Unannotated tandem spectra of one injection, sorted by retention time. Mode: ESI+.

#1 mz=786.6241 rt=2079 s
    277.239   6
    286.280   6
    286.749   5
    291.210   8
    313.245   6
    335.748   6
    377.215   6
    461.386   7
    479.411   5
    622.284   5
    728.583   6
    769.617   13
    771.595   10
    786.622   100

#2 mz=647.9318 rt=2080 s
    125.134   11
    262.124   13
    269.241   10
    289.165   10
    309.073   10
    309.215   10
    333.187   10
    369.374   22
    382.279   10
    385.364   13
    473.131   10
    621.436   12
    645.488   100
    647.924   12

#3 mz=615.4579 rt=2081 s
    133.082   30
    309.197   25
    327.200   34
    333.191   22
    341.340   56
    353.219   38
    377.199   25
    385.370   39
    415.261   45
    483.279   19
    513.429   15
    595.483   20
    613.412   21
    615.454   100

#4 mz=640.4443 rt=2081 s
    117.088   47
    265.161   47
    276.157   48
    283.176   64
    297.308   37
    314.239   57
    341.346   66
    342.345   51
    377.207   70
    385.376   50
    623.506   73
    624.513   36
    629.459   41
    638.516   100

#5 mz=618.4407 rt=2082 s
    283.186   20
    333.182   30
    336.256   22
    341.340   76
    358.768   30
    371.224   22
    421.235   35
    479.244   20
    483.273   43
    591.371   23
    613.323   39
    615.445   100
    616.436   50
    616.578   49

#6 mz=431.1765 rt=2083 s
    111.113   4
    149.111   4
    347.094   4
    387.281   3
    399.119   12
    400.134   5
    401.132   16
    402.155   3
    415.151   46
    416.153   14
    417.129   5
    429.068   7
    429.314   20
    431.178   100

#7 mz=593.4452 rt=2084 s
    133.082   36
    271.254   48
    299.297   60
    329.310   65
    341.338   46
    342.341   38
    385.366   60
    397.264   31
    435.201   35
    579.468   100
    590.420   44
    590.571   42
    591.413   73
    591.561   87

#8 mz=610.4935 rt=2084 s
    103.032   18
    297.320   18
    312.299   17
    313.311   22
    341.171   43
    353.200   20
    371.237   34
    415.354   17
    581.331   20
    592.570   18
    593.456   100
    595.491   54
    596.485   25
    608.530   28

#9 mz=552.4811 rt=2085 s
    285.275   7
    298.349   10
    299.340   5
    343.325   6
    535.468   7
    550.625   100

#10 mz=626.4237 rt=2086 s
    109.093   36
    283.292   58
    321.244   43
    322.285   38
    351.220   52
    385.367   55
    415.264   61
    483.340   43
    485.341   100
    486.338   47
    593.017   39
    623.468   47
    623.635   38
    624.602   99

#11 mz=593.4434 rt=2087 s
    133.087   77
    297.315   88
    299.302   62
    309.195   90
    327.203   55
    341.349   100
    372.254   52
    385.355   85
    397.247   65
    421.246   62
    569.310   62
    579.487   62
    591.362   91
    591.594   64

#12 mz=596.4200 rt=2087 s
    299.295   55
    300.306   41
    327.199   75
    336.248   52
    353.208   49
    377.204   78
    385.378   43
    386.371   40
    421.249   44
    461.254   43
    579.486   89
    580.482   66
    587.416   65
    594.578   100

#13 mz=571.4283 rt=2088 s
    102.121   37
    108.085   44
    133.083   46
    283.187   56
    313.165   39
    341.338   90
    371.236   100
    397.255   46
    488.310   46
    499.355   43
    513.369   45
    542.315   71
    555.414   42
    568.555   86

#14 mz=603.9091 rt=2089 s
    116.048   8
    130.160   6
    262.122   5
    273.147   7
    301.240   8
    313.233   12
    314.169   6
    370.254   5
    388.298   5
    395.302   8
    417.237   8
    558.423   11
    585.463   6
    601.463   100

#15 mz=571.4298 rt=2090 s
    133.084   63
    289.170   37
    309.189   54
    327.201   60
    342.342   32
    371.232   48
    397.243   67
    441.274   40
    513.370   32
    547.334   46
    568.583   61
    569.321   100
    569.476   33
    571.426   67

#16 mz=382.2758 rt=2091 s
    99.025   3
    103.053   1
    126.035   17
    127.037   1
    127.132   1
    128.046   1
    266.190   1
    277.197   1
    282.171   1
    294.128   1
    352.219   1
    380.214   2
    380.323   10
    382.277   100

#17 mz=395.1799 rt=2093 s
    313.102   100
    314.103   21
    315.096   6
    395.178   15

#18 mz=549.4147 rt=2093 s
    111.111   17
    283.168   17
    285.280   16
    296.332   25
    298.349   100
    299.303   25
    341.337   36
    343.323   57
    401.416   13
    422.329   14
    535.456   25
    546.488   31
    547.380   36
    547.484   38

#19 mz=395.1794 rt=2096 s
    313.101   100
    314.102   18
    315.101   5
    395.179   15

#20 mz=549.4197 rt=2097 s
    133.083   23
    283.180   20
    285.273   18
    298.349   100
    333.178   31
    341.348   29
    343.330   17
    377.225   15
    469.364   15
    525.277   18
    535.444   33
    546.502   32
    547.343   28
    547.486   21

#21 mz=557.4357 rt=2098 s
    102.125   4
    289.177   2
    327.190   4
    385.266   4
    386.261   2
    469.248   2
    500.306   2
    501.307   4
    541.341   2
    554.352   5
    554.560   6
    555.464   6
    555.546   5
    557.437   100

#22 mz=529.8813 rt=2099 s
    117.088   33
    118.095   38
    130.043   36
    133.079   32
    377.210   96
    385.771   40
    421.223   45
    441.143   41
    460.281   39
    469.383   35
    481.273   48
    504.311   38
    525.270   67
    527.528   100

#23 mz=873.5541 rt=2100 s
    105.080   64
    113.057   53
    248.122   65
    265.156   51
    270.709   75
    353.242   100
    408.781   70
    430.290   57
    473.355   66
    473.840   62
    524.284   71
    677.422   64
    696.454   51
    873.562   51

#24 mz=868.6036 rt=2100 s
    98.064   23
    116.048   27
    117.093   38
    297.266   32
    298.257   28
    307.246   37
    343.224   25
    369.256   23
    373.253   30
    373.362   23
    374.247   35
    387.270   100
    487.319   27
    814.581   24

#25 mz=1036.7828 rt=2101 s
    113.061   3
    333.179   2
    353.221   3
    354.173   4
    373.050   3
    403.746   3
    460.289   3
    592.355   2
    649.545   2
    842.351   3
    903.735   3
    1019.728   3
    1027.208   3
    1036.771   100

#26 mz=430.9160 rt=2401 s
    158.965   100
    159.963   3
    160.956   4
    176.970   6
    293.202   4
    294.941   21
    295.132   4
    383.182   3
    429.288   6

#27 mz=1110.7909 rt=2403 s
    158.964   9
    294.939   4
    430.913   100
    431.917   8
    471.943   4
    566.888   36
    567.887   3
    702.863   24
    838.837   46
    839.840   7
    974.810   7

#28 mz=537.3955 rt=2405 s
    268.196   3
    292.098   5
    327.262   3
    329.180   4
    345.234   3
    357.197   3
    368.822   3
    370.194   6
    387.073   3
    473.445   6
    520.277   5
    535.160   3
    535.344   5
    537.394   100

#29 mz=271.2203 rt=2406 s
    77.934   8
    114.034   39
    115.117   29
    115.963   13
    116.059   27
    129.855   26
    130.161   100
    132.155   19
    219.235   20
    269.266   18
    271.224   60

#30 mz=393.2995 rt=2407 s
    195.115   6
    256.198   8
    268.033   5
    275.194   8
    281.167   7
    294.122   9
    299.190   9
    301.129   24
    335.278   7
    336.100   8
    353.321   7
    371.868   6
    391.333   7
    393.297   100

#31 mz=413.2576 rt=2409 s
    98.102   7
    189.078   5
    248.303   8
    273.020   7
    301.133   27
    301.723   3
    308.255   7
    316.170   11
    340.686   1
    352.185   5
    371.131   7
    410.912   7
    411.346   3
    413.260   100

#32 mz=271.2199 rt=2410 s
    94.057   25
    107.042   25
    116.031   14
    125.090   19
    130.153   100
    252.931   4
    269.118   20

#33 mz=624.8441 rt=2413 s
    159.025   15
    276.930   15
    293.090   18
    295.940   15
    299.086   16
    301.899   14
    353.066   14
    355.073   14
    385.863   14
    413.264   100
    414.267   28
    415.269   21
    420.895   14
    454.281   39

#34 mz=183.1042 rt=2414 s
    91.052   24
    93.021   16
    97.019   10
    107.005   17
    107.054   26
    109.099   100
    111.026   26
    112.109   23
    113.056   33
    114.068   18
    115.054   32
    119.055   21
    128.010   24
    183.106   33

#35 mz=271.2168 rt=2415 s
    102.089   16
    117.985   7
    121.056   23
    130.076   7
    130.154   100
    154.052   21
    172.133   29
    254.121   37
    269.190   32
    271.216   56

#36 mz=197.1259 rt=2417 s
    95.047   42
    95.091   44
    97.021   88
    98.054   100
    100.068   43
    105.069   56
    107.048   57
    109.085   43
    111.094   55
    117.064   55
    123.086   55
    147.092   56
    149.100   43
    197.123   43

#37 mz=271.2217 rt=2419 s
    98.057   35
    108.923   21
    111.078   36
    130.161   100
    145.127   22
    148.076   27
    151.872   7

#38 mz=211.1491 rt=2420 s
    89.030   20
    98.058   100
    105.059   14
    109.085   19
    110.055   33
    114.082   16
    115.060   90
    116.052   15
    128.048   13
    138.122   15
    140.053   40
    154.076   25
    169.069   23
    211.147   16

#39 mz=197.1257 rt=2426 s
    91.041   100
    95.079   31
    100.069   47
    103.047   82
    105.070   35
    106.941   44
    107.077   40
    108.081   35
    109.088   32
    115.032   58
    124.138   44
    139.120   37
    154.071   31
    168.074   68

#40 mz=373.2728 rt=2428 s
    91.056   93
    101.052   43
    103.051   43
    105.073   100
    131.081   47
    131.137   39
    171.213   39
    193.974   50
    260.915   48
    338.251   44
    343.117   39
    351.155   47
    353.135   81
    355.254   96

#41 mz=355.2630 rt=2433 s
    118.045   97
    239.022   85
    272.094   95
    281.846   69
    285.107   44
    292.068   62
    315.144   67
    331.220   56
    339.226   90
    340.233   67
    340.415   54
    352.971   54
    353.088   64
    353.319   100

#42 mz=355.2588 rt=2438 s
    101.067   59
    105.069   48
    109.045   75
    113.086   80
    130.152   88
    265.172   45
    269.244   61
    273.097   55
    279.239   100
    281.038   52
    301.230   48
    326.079   48
    331.070   59
    339.117   70

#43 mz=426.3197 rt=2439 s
    97.998   67
    105.067   55
    140.147   72
    195.117   52
    275.035   90
    281.101   68
    313.351   70
    341.235   77
    344.227   88
    354.054   63
    355.244   100
    373.266   55
    384.202   57
    385.182   58

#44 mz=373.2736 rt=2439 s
    95.082   47
    96.044   49
    101.056   100
    120.966   36
    162.038   43
    182.998   57
    276.173   36
    290.713   46
    300.269   39
    331.144   46
    351.155   73
    355.253   73
    359.026   40
    371.253   51

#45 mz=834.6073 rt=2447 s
    282.038   32
    346.886   37
    352.899   60
    374.887   34
    382.045   36
    396.873   32
    413.257   32
    430.908   100
    436.980   40
    443.918   32
    524.870   33
    567.833   34
    624.965   34
    627.815   39

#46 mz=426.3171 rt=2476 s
    108.091   14
    130.039   13
    146.051   15
    264.104   13
    311.011   18
    332.948   13
    338.950   15
    355.263   100
    355.827   12
    356.280   30
    373.279   28
    374.262   12
    375.266   13
    379.161   11

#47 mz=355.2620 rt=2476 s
    113.965   83
    119.080   79
    246.891   100
    264.129   27
    271.958   37
    296.006   25
    299.235   56
    300.868   23
    313.721   65
    319.176   58
    319.342   38
    325.008   19
    325.197   79
    338.295   79

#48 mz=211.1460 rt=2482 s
    92.055   7
    93.042   7
    96.086   8
    97.010   7
    98.056   67
    99.060   18
    109.083   8
    110.066   7
    112.033   8
    114.089   41
    115.055   100
    127.080   9
    138.128   17
    140.049   36

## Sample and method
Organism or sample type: Bacteria (unidentified marine isolate)
Instrument: micrOTOF-Q II
Study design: Marine bacteria isolates were grown in A1 liquid medium and extracted with ethyl acetate for molecular networking. Isolates are annotated with insecticidal and cytotoxic activity and origin.
Run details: insecticidal activity class: C; medium: A1 liquid medium; material: bacterial culture extract; method: C18 reverse phase, ESI positive, micrOTOF-Q II; setting: cnidarian-associated; extract: ethyl acetate
Study: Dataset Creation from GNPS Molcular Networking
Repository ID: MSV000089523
